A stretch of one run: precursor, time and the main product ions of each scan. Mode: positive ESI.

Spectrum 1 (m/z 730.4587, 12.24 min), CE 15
145.124: 562;
254.155: 539;
347.212: 658;
412.240: 403;
428.059: 471;
455.234: 358;
473.403: 392;
502.315: 358;
536.169: 392;
584.995: 386;
586.864: 477;
588.023: 902;
607.365: 465;
610.181: 766;
619.203: 709;
621.877: 346;
622.698: 386;
641.004: 454;
659.403: 341;
683.427: 403;
692.421: 823;
698.228: 505;
704.592: 999;
706.879: 488;
708.117: 392;
713.590: 397;
713.794: 670;
716.499: 478;
716.768: 794;
717.431: 409;
718.045: 431;
718.460: 426;
720.057: 352;
724.442: 550;
727.227: 403;
730.463: 664

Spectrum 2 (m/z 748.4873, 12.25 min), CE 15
133.087: 350;
177.109: 534;
253.821: 372;
389.353: 322;
416.498: 390;
443.026: 412;
445.759: 564;
447.758: 344;
468.038: 356;
504.566: 451;
508.541: 469;
537.920: 813;
546.416: 339;
551.691: 423;
552.504: 327;
563.326: 395;
612.405: 999;
642.118: 457;
646.049: 440;
671.928: 344;
680.157: 920;
688.387: 395;
688.413: 632;
690.831: 435;
695.415: 435;
696.756: 717;
705.439: 576;
709.935: 485;
715.433: 418;
716.452: 672;
717.804: 581;
720.973: 367;
727.137: 390;
739.212: 502;
741.977: 440;
748.483: 626

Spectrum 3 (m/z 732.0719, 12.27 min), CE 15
89.060: 246;
178.869: 174;
248.856: 212;
373.717: 205;
448.079: 270;
455.280: 190;
467.033: 255;
589.846: 205;
592.368: 183;
601.024: 171;
607.375: 272;
624.211: 164;
660.781: 280;
661.800: 190;
692.415: 328;
692.865: 190;
694.033: 219;
694.366: 183;
698.427: 301;
699.316: 202;
700.594: 222;
707.013: 284;
709.113: 330;
709.264: 231;
711.638: 369;
712.453: 335;
715.110: 195;
717.423: 185;
718.636: 164;
720.345: 294;
720.770: 258;
724.112: 164;
724.447: 332;
726.238: 316;
729.201: 294;
732.063: 999

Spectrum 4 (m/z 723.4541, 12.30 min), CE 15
89.059: 157;
293.148: 149;
354.021: 131;
394.830: 126;
432.793: 132;
434.270: 321;
451.271: 124;
459.954: 166;
474.291: 129;
474.801: 209;
490.293: 128;
494.045: 121;
497.787: 180;
528.666: 240;
534.331: 151;
540.344: 166;
541.079: 123;
541.104: 192;
549.337: 159;
574.758: 167;
609.734: 126;
615.128: 159;
644.075: 172;
654.912: 156;
665.408: 182;
682.914: 134;
686.591: 142;
695.430: 225;
695.949: 126;
697.419: 130;
703.599: 136;
707.175: 222;
711.448: 325;
714.441: 128;
718.700: 253;
723.462: 999

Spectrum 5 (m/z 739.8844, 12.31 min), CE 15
133.088: 374;
253.156: 390;
353.212: 732;
380.729: 347;
445.271: 331;
455.031: 369;
476.299: 449;
492.281: 347;
500.458: 460;
505.516: 428;
531.345: 331;
574.463: 347;
586.083: 401;
586.774: 395;
614.385: 460;
624.183: 534;
630.029: 620;
630.785: 476;
653.403: 395;
655.091: 379;
670.424: 502;
671.906: 615;
691.030: 369;
701.856: 999;
702.461: 422;
705.683: 481;
714.941: 342;
715.281: 395;
715.955: 454;
721.470: 550;
721.495: 556;
723.048: 764;
725.109: 369;
725.477: 445;
730.725: 411;
736.039: 406

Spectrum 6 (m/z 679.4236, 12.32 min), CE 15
367.214: 473;
423.439: 458;
442.920: 548;
446.766: 413;
446.923: 406;
447.264: 736;
456.927: 548;
461.782: 556;
476.296: 473;
476.768: 406;
478.828: 436;
499.967: 451;
508.064: 488;
516.909: 541;
542.351: 729;
543.992: 406;
554.994: 999;
563.848: 654;
564.339: 503;
569.865: 729;
574.600: 466;
592.632: 518;
601.366: 473;
622.280: 601;
624.385: 473;
641.712: 683;
647.993: 443;
657.075: 706;
660.725: 811;
665.070: 413;
667.425: 691;
670.424: 488;
672.090: 593;
676.040: 466;
677.818: 646;
679.415: 954

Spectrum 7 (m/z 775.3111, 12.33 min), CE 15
201.139: 458;
343.216: 416;
358.215: 524;
397.247: 500;
415.263: 658;
447.302: 450;
453.273: 483;
483.303: 999;
491.965: 475;
508.816: 491;
514.337: 558;
527.818: 383;
542.831: 533;
559.026: 591;
564.988: 566;
578.346: 458;
595.337: 616;
602.035: 433;
618.496: 799;
621.381: 450;
645.201: 691;
650.921: 508;
658.407: 516;
671.108: 549;
684.497: 416;
687.771: 516;
737.784: 450;
751.479: 541;
757.699: 808;
759.101: 549;
760.140: 666;
762.440: 391;
765.313: 533;
768.482: 691;
772.485: 491;
773.706: 741

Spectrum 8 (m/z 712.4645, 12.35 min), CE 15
89.060: 340;
253.733: 373;
286.710: 407;
375.779: 418;
387.240: 402;
424.767: 346;
456.318: 340;
496.798: 390;
505.294: 446;
513.909: 424;
542.805: 452;
547.732: 351;
577.350: 373;
588.035: 452;
591.369: 513;
603.130: 999;
613.378: 536;
613.640: 385;
616.537: 892;
622.282: 435;
632.400: 513;
633.164: 379;
646.395: 580;
655.387: 362;
674.341: 390;
675.423: 647;
684.936: 485;
687.091: 948;
693.159: 463;
694.445: 379;
698.949: 373;
700.240: 424;
703.936: 574;
704.452: 652;
707.350: 468;
707.570: 413

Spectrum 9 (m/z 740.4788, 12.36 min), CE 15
302.693: 472;
317.654: 465;
322.174: 520;
366.224: 430;
416.336: 465;
425.007: 534;
433.263: 701;
463.773: 617;
481.286: 923;
490.042: 520;
490.304: 472;
513.818: 465;
535.928: 964;
555.331: 500;
564.009: 541;
575.864: 680;
600.186: 430;
610.323: 527;
618.719: 465;
624.577: 985;
651.040: 999;
656.939: 812;
668.430: 971;
674.106: 500;
683.833: 722;
687.432: 507;
688.087: 513;
709.258: 770;
714.412: 492;
716.687: 492;
723.651: 527;
731.288: 610;
731.755: 534;
738.453: 430;
738.970: 867

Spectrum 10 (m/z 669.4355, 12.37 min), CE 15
73.029: 437;
89.059: 651;
133.087: 535;
320.197: 830;
361.217: 589;
390.991: 446;
437.371: 526;
461.280: 615;
489.318: 455;
490.083: 758;
496.084: 482;
499.576: 401;
514.804: 847;
517.996: 482;
524.176: 401;
528.674: 526;
534.593: 517;
540.564: 999;
558.348: 749;
558.556: 562;
573.864: 437;
579.021: 553;
588.385: 669;
591.019: 419;
596.383: 589;
615.379: 455;
648.214: 446;
651.379: 625;
654.919: 455;
660.160: 580;
665.421: 476;
666.377: 455;
666.801: 455;
666.927: 571;
667.395: 464;
669.427: 776

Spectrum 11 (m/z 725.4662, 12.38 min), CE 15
87.045: 568;
203.162: 752;
342.319: 503;
350.727: 414;
373.887: 704;
375.727: 373;
410.669: 491;
456.125: 432;
464.543: 391;
496.307: 379;
501.301: 539;
503.022: 450;
507.984: 379;
508.558: 526;
513.659: 391;
547.672: 438;
565.657: 403;
608.681: 468;
609.881: 474;
623.635: 462;
626.796: 428;
637.147: 497;
639.155: 456;
660.399: 391;
666.388: 385;
674.085: 515;
685.414: 701;
700.779: 408;
700.938: 462;
709.143: 521;
712.709: 592;
714.395: 432;
716.859: 438;
717.175: 687;
719.771: 450;
725.468: 999

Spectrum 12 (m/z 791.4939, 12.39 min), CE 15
171.100: 566;
397.912: 690;
459.298: 752;
499.796: 597;
554.957: 669;
568.589: 639;
573.348: 690;
589.950: 608;
638.608: 927;
655.404: 793;
660.211: 896;
666.606: 958;
680.068: 865;
690.404: 546;
708.222: 608;
721.087: 649;
722.456: 597;
724.784: 731;
724.936: 711;
734.566: 865;
737.130: 618;
740.466: 721;
742.702: 845;
753.709: 906;
757.807: 834;
761.880: 834;
762.042: 958;
764.466: 669;
764.654: 731;
770.523: 639;
774.471: 999;
779.979: 834;
780.641: 845;
781.844: 845;
783.069: 803

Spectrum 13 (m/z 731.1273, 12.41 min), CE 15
164.111: 300;
227.123: 295;
234.147: 304;
283.207: 314;
379.230: 319;
414.502: 328;
449.752: 304;
474.298: 309;
479.285: 319;
480.043: 304;
529.299: 309;
536.084: 376;
584.648: 338;
596.705: 347;
599.165: 309;
599.362: 999;
607.359: 302;
616.732: 414;
622.732: 509;
635.406: 461;
636.796: 347;
654.176: 366;
658.612: 300;
692.565: 481;
696.776: 462;
702.726: 471;
708.264: 642;
708.771: 309;
710.202: 404;
714.658: 376;
716.430: 428;
720.903: 419;
723.444: 319;
724.284: 599;
728.296: 395;
728.940: 462

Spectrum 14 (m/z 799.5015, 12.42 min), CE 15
58.031: 413;
212.129: 357;
301.690: 458;
308.010: 714;
357.224: 357;
398.237: 391;
465.514: 430;
485.294: 530;
513.652: 469;
587.187: 765;
588.577: 335;
590.355: 385;
596.706: 486;
597.699: 385;
618.952: 541;
643.396: 742;
646.729: 659;
660.719: 491;
662.737: 837;
665.918: 352;
666.299: 391;
677.622: 742;
714.050: 463;
725.782: 368;
726.450: 352;
768.130: 352;
775.473: 490;
777.012: 999;
777.328: 463;
784.488: 653;
787.157: 385;
788.302: 424;
794.758: 441;
794.912: 664;
795.950: 475

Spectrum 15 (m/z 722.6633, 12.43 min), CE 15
296.183: 421;
432.997: 310;
458.040: 421;
475.478: 301;
476.293: 328;
498.972: 314;
535.320: 389;
546.699: 328;
548.533: 324;
555.470: 328;
562.360: 435;
607.362: 458;
621.378: 435;
634.661: 347;
639.004: 365;
639.977: 342;
641.076: 416;
645.849: 305;
652.593: 389;
657.593: 671;
663.009: 421;
664.910: 435;
668.756: 301;
668.816: 370;
672.167: 462;
676.069: 333;
677.323: 351;
678.835: 319;
679.660: 310;
701.954: 999;
711.664: 324;
713.427: 365;
713.460: 421;
716.909: 389;
717.090: 310;
719.422: 379

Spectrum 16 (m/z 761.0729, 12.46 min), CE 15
288.196: 322;
315.678: 375;
420.662: 365;
490.110: 317;
498.280: 375;
522.689: 620;
524.184: 351;
532.843: 375;
546.519: 404;
556.336: 355;
556.349: 370;
574.104: 471;
577.856: 807;
578.367: 327;
584.108: 293;
585.584: 379;
593.369: 351;
621.387: 317;
621.782: 317;
665.655: 341;
694.925: 500;
697.625: 404;
705.782: 384;
721.375: 370;
729.126: 303;
737.637: 379;
739.453: 476;
742.186: 523;
750.461: 389;
751.311: 999;
751.348: 360;
755.081: 451;
759.312: 447;
759.493: 418

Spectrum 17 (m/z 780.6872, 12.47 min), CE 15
89.059: 519;
133.086: 621;
184.073: 803;
307.181: 370;
528.314: 920;
544.660: 433;
559.007: 789;
561.282: 464;
562.534: 488;
581.107: 440;
589.349: 629;
592.019: 661;
598.378: 472;
628.384: 385;
633.729: 464;
639.402: 409;
656.274: 850;
662.949: 559;
665.420: 440;
666.106: 472;
686.433: 999;
706.962: 417;
713.462: 519;
724.448: 480;
726.650: 433;
727.467: 362;
730.135: 378;
730.975: 739;
733.216: 700;
742.803: 543;
749.270: 448;
753.940: 393;
756.153: 417;
767.985: 519;
771.168: 425;
774.861: 433

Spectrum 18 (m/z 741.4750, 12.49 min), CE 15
183.146: 276;
243.815: 482;
363.107: 285;
409.766: 377;
445.933: 324;
465.152: 355;
475.286: 400;
530.577: 329;
568.022: 705;
585.155: 412;
612.416: 670;
615.722: 399;
616.883: 350;
627.583: 289;
643.236: 333;
650.158: 478;
650.413: 521;
656.931: 298;
684.751: 311;
691.433: 346;
699.721: 570;
707.984: 364;
717.446: 364;
717.488: 350;
718.285: 618;
719.588: 372;
724.445: 416;
727.423: 276;
731.787: 329;
733.297: 999;
737.859: 565;
738.846: 298

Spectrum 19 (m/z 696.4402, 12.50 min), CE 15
223.754: 392;
251.046: 411;
274.025: 388;
307.114: 324;
363.171: 999;
373.220: 495;
381.229: 425;
420.019: 336;
451.480: 546;
469.944: 336;
471.427: 593;
483.105: 294;
488.313: 476;
489.297: 392;
519.319: 313;
525.582: 392;
537.326: 313;
547.607: 411;
548.833: 607;
561.362: 303;
568.007: 408;
568.730: 294;
603.245: 546;
607.120: 318;
627.894: 486;
643.906: 383;
652.158: 303;
659.788: 336;
668.009: 411;
672.201: 392;
672.411: 303;
673.531: 467;
676.918: 397;
680.455: 486;
681.594: 341;
696.439: 689

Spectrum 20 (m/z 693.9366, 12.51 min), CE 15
89.059: 433;
133.085: 626;
363.171: 566;
400.236: 480;
419.232: 420;
461.533: 886;
468.535: 586;
475.298: 480;
479.784: 999;
523.309: 686;
524.920: 473;
526.568: 566;
530.643: 599;
554.641: 679;
565.000: 486;
576.119: 719;
585.086: 493;
586.361: 673;
607.041: 526;
610.354: 493;
622.143: 480;
628.768: 853;
630.052: 453;
635.399: 624;
636.127: 579;
639.411: 480;
642.061: 480;
652.065: 426;
653.023: 453;
665.412: 493;
678.481: 579;
679.772: 693;
686.030: 579;
688.777: 480;
689.754: 480;
691.072: 453

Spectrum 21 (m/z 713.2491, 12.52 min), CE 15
89.060: 441;
320.850: 718;
446.658: 613;
456.094: 414;
461.528: 348;
475.047: 480;
497.335: 552;
513.719: 425;
513.813: 353;
517.147: 558;
529.310: 364;
573.010: 375;
583.338: 386;
594.201: 425;
612.802: 646;
614.038: 657;
614.713: 999;
617.649: 386;
619.818: 971;
620.378: 364;
627.721: 397;
630.536: 469;
639.555: 458;
644.403: 430;
681.423: 392;
686.928: 524;
691.098: 679;
693.135: 425;
693.765: 359;
698.935: 475;
701.921: 447;
702.182: 464;
709.785: 497;
710.932: 425;
711.607: 491;
711.630: 546

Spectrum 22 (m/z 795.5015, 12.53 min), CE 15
133.089: 477;
239.144: 364;
271.145: 427;
397.728: 358;
435.849: 383;
437.260: 578;
438.260: 371;
439.657: 528;
440.243: 610;
472.885: 635;
517.997: 434;
533.534: 691;
535.330: 440;
591.028: 490;
593.013: 390;
598.362: 421;
618.632: 358;
636.394: 528;
670.417: 390;
671.419: 540;
673.409: 453;
683.421: 440;
697.645: 434;
698.859: 396;
710.428: 408;
714.652: 352;
724.140: 453;
727.848: 999;
739.865: 339;
749.132: 333;
775.125: 459;
784.688: 415;
791.702: 333;
791.747: 722;
793.463: 471;
795.495: 446

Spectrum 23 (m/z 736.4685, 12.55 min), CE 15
56.035: 344;
89.058: 403;
151.917: 510;
213.110: 463;
418.073: 421;
438.023: 373;
511.806: 379;
521.057: 352;
525.392: 468;
533.603: 363;
566.639: 358;
573.009: 368;
590.326: 594;
595.387: 431;
604.566: 394;
607.370: 999;
620.879: 558;
621.142: 904;
658.435: 389;
659.236: 715;
672.660: 520;
697.251: 431;
698.319: 558;
701.458: 725;
702.858: 363;
704.587: 389;
709.956: 447;
710.585: 363;
715.020: 594;
723.294: 468;
725.726: 778;
725.952: 431;
726.253: 599;
730.077: 573;
733.731: 636;
734.870: 379

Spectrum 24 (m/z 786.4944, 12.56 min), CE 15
103.076: 441;
157.104: 606;
189.149: 510;
193.132: 585;
257.140: 641;
469.763: 524;
508.556: 606;
517.309: 486;
519.311: 661;
562.681: 606;
618.080: 455;
650.649: 434;
667.736: 793;
670.154: 496;
672.399: 496;
683.666: 448;
686.294: 524;
703.587: 475;
718.660: 524;
730.467: 896;
735.305: 889;
747.968: 751;
755.268: 641;
759.642: 999;
768.475: 696;
774.838: 489;
775.108: 524;
775.897: 710;
778.148: 593;
778.181: 758;
780.665: 496;
780.985: 565;
781.247: 579;
782.448: 455;
783.144: 448;
786.491: 547

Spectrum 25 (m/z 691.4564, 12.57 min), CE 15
301.162: 381;
302.767: 560;
346.687: 474;
367.205: 424;
375.203: 719;
396.235: 467;
430.271: 704;
441.273: 525;
446.760: 503;
461.211: 467;
490.297: 999;
493.720: 431;
511.802: 381;
520.817: 388;
537.821: 388;
583.038: 560;
583.131: 410;
594.848: 417;
594.860: 424;
595.137: 388;
600.379: 431;
610.602: 388;
617.391: 647;
621.883: 582;
631.050: 467;
649.407: 402;
651.549: 597;
652.386: 481;
659.402: 402;
662.384: 532;
668.411: 510;
673.561: 905;
679.836: 611;
682.421: 855;
684.519: 769;
685.191: 431

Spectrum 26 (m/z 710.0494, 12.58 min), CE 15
245.139: 591;
373.214: 599;
383.218: 651;
386.748: 486;
403.246: 521;
416.252: 764;
446.285: 539;
454.293: 625;
500.309: 634;
505.965: 712;
509.315: 521;
520.104: 634;
533.648: 565;
537.084: 617;
547.991: 643;
555.409: 556;
614.376: 547;
615.776: 547;
618.770: 521;
622.116: 791;
625.377: 973;
627.401: 504;
649.422: 712;
660.938: 625;
664.669: 852;
668.905: 739;
676.155: 799;
679.402: 747;
689.635: 513;
696.851: 686;
696.937: 703;
700.860: 999;
701.190: 817;
701.420: 643;
705.938: 660;
707.966: 547

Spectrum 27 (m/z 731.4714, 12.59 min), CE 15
89.058: 419;
358.220: 999;
383.248: 283;
470.957: 423;
475.306: 292;
490.308: 361;
529.763: 373;
569.664: 396;
574.994: 266;
589.570: 868;
613.386: 301;
616.698: 297;
617.791: 292;
618.398: 783;
634.388: 481;
643.892: 261;
646.483: 306;
649.414: 391;
651.711: 288;
660.992: 279;
661.989: 283;
666.400: 661;
670.759: 288;
673.664: 554;
675.952: 432;
701.940: 477;
705.193: 369;
709.229: 310;
715.641: 333;
719.105: 364;
719.150: 292;
719.269: 329;
721.280: 518;
723.953: 293;
724.924: 257;
731.477: 943

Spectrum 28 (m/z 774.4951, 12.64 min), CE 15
52.050: 560;
184.073: 442;
525.310: 633;
529.320: 481;
552.678: 565;
571.495: 492;
582.584: 389;
583.997: 513;
604.377: 408;
674.923: 382;
701.028: 486;
706.222: 554;
717.107: 800;
719.773: 763;
725.488: 633;
727.214: 465;
727.713: 800;
729.744: 544;
735.448: 638;
735.642: 831;
738.124: 999;
741.304: 382;
742.218: 628;
744.644: 418;
748.305: 450;
749.965: 497;
752.142: 387;
753.007: 481;
755.375: 695;
762.066: 439;
762.544: 382;
762.663: 492;
767.678: 507;
770.269: 654;
772.166: 722;
774.503: 973

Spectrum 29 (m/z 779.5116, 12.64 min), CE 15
296.186: 261;
443.011: 253;
455.136: 285;
464.799: 265;
493.213: 273;
500.093: 999;
508.816: 373;
515.076: 285;
536.468: 425;
543.997: 277;
589.896: 261;
600.378: 385;
600.729: 369;
633.880: 241;
635.405: 341;
640.914: 269;
645.772: 493;
668.671: 389;
670.734: 253;
692.219: 570;
700.115: 289;
705.249: 305;
711.198: 309;
727.720: 249;
749.783: 305;
750.720: 285;
755.094: 481;
755.179: 277;
756.215: 301;
764.813: 373;
767.280: 273;
767.470: 597;
772.485: 477;
774.503: 381;
775.812: 301;
779.520: 313

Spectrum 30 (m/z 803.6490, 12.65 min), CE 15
158.092: 666;
161.120: 434;
180.102: 604;
184.073: 627;
482.304: 666;
524.923: 457;
563.335: 635;
567.585: 604;
576.266: 411;
584.341: 519;
597.036: 434;
598.348: 573;
610.720: 472;
616.864: 441;
646.048: 813;
658.922: 449;
666.681: 906;
679.393: 418;
684.372: 635;
687.801: 441;
691.030: 527;
706.443: 449;
723.805: 488;
728.061: 472;
737.848: 557;
746.041: 472;
749.704: 681;
774.978: 999;
776.880: 751;
779.279: 620;
779.496: 604;
783.003: 496;
788.268: 581;
789.525: 999;
789.875: 581;
796.245: 836

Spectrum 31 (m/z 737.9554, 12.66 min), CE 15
89.058: 492;
133.088: 663;
180.106: 731;
373.218: 552;
410.250: 500;
439.017: 596;
439.255: 708;
467.781: 671;
476.288: 581;
486.015: 843;
514.466: 611;
537.320: 954;
561.349: 611;
565.408: 619;
572.347: 574;
588.862: 507;
615.667: 552;
616.398: 544;
618.714: 992;
622.618: 566;
631.725: 559;
641.484: 619;
658.850: 626;
670.927: 761;
673.806: 671;
683.772: 581;
692.541: 566;
699.431: 865;
701.197: 626;
701.571: 843;
706.867: 999;
711.441: 761;
713.194: 634;
714.099: 581;
722.895: 738;
728.951: 514

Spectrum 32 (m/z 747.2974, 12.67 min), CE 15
89.059: 595;
397.758: 659;
469.086: 609;
505.298: 461;
519.316: 744;
525.327: 447;
533.134: 539;
538.832: 638;
574.551: 666;
583.627: 503;
594.350: 432;
599.436: 461;
601.708: 461;
605.395: 617;
615.634: 489;
627.912: 709;
629.140: 588;
653.903: 503;
663.210: 546;
667.919: 999;
668.412: 588;
669.411: 553;
673.416: 695;
721.635: 836;
723.876: 567;
724.012: 539;
724.995: 844;
725.441: 540;
727.492: 794;
731.098: 730;
732.119: 659;
735.516: 588;
739.058: 723;
740.823: 772;
745.298: 588;
745.642: 730

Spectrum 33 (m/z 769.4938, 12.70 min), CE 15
133.085: 579;
158.096: 406;
402.490: 599;
403.933: 441;
425.677: 517;
444.281: 393;
515.831: 806;
516.051: 537;
553.327: 613;
571.353: 482;
588.958: 572;
598.373: 599;
620.731: 482;
642.491: 420;
656.190: 406;
670.427: 434;
688.240: 599;
695.650: 964;
724.430: 648;
736.043: 434;
742.795: 427;
742.953: 462;
744.942: 420;
746.709: 406;
747.435: 400;
749.959: 565;
751.876: 744;
753.691: 999;
756.076: 682;
757.966: 489;
758.134: 799;
765.890: 648;
767.076: 558;
767.731: 737;
767.806: 572;
767.973: 475

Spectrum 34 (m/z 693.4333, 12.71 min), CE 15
237.172: 354;
257.132: 453;
287.962: 812;
358.877: 812;
421.919: 437;
461.796: 603;
475.283: 490;
475.292: 516;
479.967: 444;
501.549: 652;
519.321: 430;
521.639: 770;
527.563: 479;
533.329: 673;
556.353: 395;
563.343: 513;
568.347: 500;
571.147: 576;
575.149: 715;
575.546: 395;
583.126: 839;
597.903: 493;
600.865: 430;
608.357: 414;
608.367: 494;
612.454: 361;
620.404: 506;
633.014: 999;
640.829: 458;
641.130: 916;
651.149: 389;
662.416: 381;
662.570: 451;
674.776: 500;
676.275: 368;
685.923: 409

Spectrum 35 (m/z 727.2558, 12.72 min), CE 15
133.086: 433;
172.110: 427;
213.107: 385;
267.183: 566;
268.156: 361;
298.672: 548;
345.206: 403;
379.981: 782;
430.771: 373;
438.274: 439;
475.477: 373;
517.336: 505;
521.719: 999;
545.535: 710;
551.591: 842;
578.176: 367;
578.360: 457;
587.844: 391;
593.343: 445;
624.199: 541;
630.401: 439;
646.113: 481;
647.399: 668;
650.398: 409;
652.386: 361;
670.422: 397;
670.752: 945;
676.104: 397;
690.094: 397;
694.584: 559;
700.444: 596;
702.707: 421;
707.470: 488;
712.462: 685;
717.043: 385;
719.939: 548

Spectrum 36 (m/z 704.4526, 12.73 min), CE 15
186.122: 409;
203.166: 496;
257.138: 582;
352.713: 999;
357.223: 401;
378.216: 582;
415.750: 472;
424.762: 779;
454.274: 543;
465.542: 527;
476.182: 669;
476.290: 517;
481.300: 464;
517.323: 480;
529.824: 905;
530.443: 747;
560.864: 440;
573.021: 511;
579.284: 622;
607.370: 440;
612.440: 425;
617.666: 527;
622.386: 504;
635.399: 433;
644.172: 992;
664.810: 857;
674.317: 645;
677.230: 543;
678.015: 763;
680.442: 708;
684.424: 684;
690.852: 566;
693.435: 613;
695.581: 629;
695.749: 425;
704.452: 519

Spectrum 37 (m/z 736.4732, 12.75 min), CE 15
89.061: 491;
267.836: 475;
445.241: 408;
451.772: 491;
461.763: 414;
499.903: 392;
502.914: 447;
517.112: 419;
518.671: 607;
523.985: 613;
532.840: 591;
548.333: 430;
579.152: 392;
587.377: 538;
593.682: 403;
598.362: 580;
599.879: 513;
630.588: 530;
634.419: 430;
647.161: 397;
651.157: 508;
661.078: 657;
675.553: 988;
680.450: 477;
688.137: 999;
698.706: 453;
699.765: 392;
710.437: 414;
712.058: 701;
717.446: 635;
722.848: 414;
724.133: 618;
726.074: 403;
727.119: 690;
727.952: 530;
728.296: 408

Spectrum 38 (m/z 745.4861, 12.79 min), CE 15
89.059: 809;
151.084: 411;
158.095: 392;
339.688: 493;
351.218: 696;
433.252: 784;
447.030: 386;
479.289: 569;
479.314: 386;
502.096: 474;
522.822: 411;
529.185: 588;
553.391: 430;
563.340: 436;
568.627: 557;
573.348: 683;
573.809: 557;
595.353: 651;
602.871: 480;
625.670: 619;
633.889: 398;
636.890: 386;
637.175: 500;
639.146: 607;
643.164: 468;
663.198: 480;
684.187: 443;
689.044: 449;
698.179: 487;
704.258: 999;
714.245: 436;
718.255: 639;
728.548: 557;
735.626: 411;
739.696: 563;
745.489: 889

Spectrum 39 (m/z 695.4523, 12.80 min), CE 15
133.087: 564;
158.094: 497;
213.112: 320;
324.182: 265;
369.888: 270;
382.895: 320;
391.233: 348;
419.657: 381;
430.271: 337;
443.917: 304;
450.287: 436;
468.522: 309;
501.302: 519;
520.313: 342;
521.807: 320;
538.638: 364;
543.009: 381;
553.093: 657;
577.038: 375;
585.366: 292;
591.715: 342;
600.365: 304;
602.644: 778;
613.376: 552;
623.392: 364;
631.412: 359;
633.385: 999;
636.787: 309;
650.991: 795;
661.227: 469;
664.621: 734;
668.904: 320;
674.026: 536;
674.413: 292;
681.399: 558;
689.404: 315

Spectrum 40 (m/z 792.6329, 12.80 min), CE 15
101.057: 687;
103.076: 770;
391.289: 623;
403.249: 816;
408.758: 421;
485.072: 559;
527.336: 578;
528.439: 559;
531.303: 614;
537.869: 385;
552.084: 431;
565.334: 696;
573.686: 504;
600.378: 578;
606.709: 861;
606.871: 999;
607.366: 696;
610.551: 596;
610.604: 715;
621.887: 385;
625.188: 431;
633.403: 421;
638.588: 935;
652.375: 467;
664.751: 467;
675.401: 596;
685.426: 421;
695.765: 486;
698.751: 696;
699.673: 394;
704.976: 596;
708.148: 880;
728.448: 632;
744.128: 431;
756.637: 394;
758.471: 568

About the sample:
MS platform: Waters SYNAPT G2-S
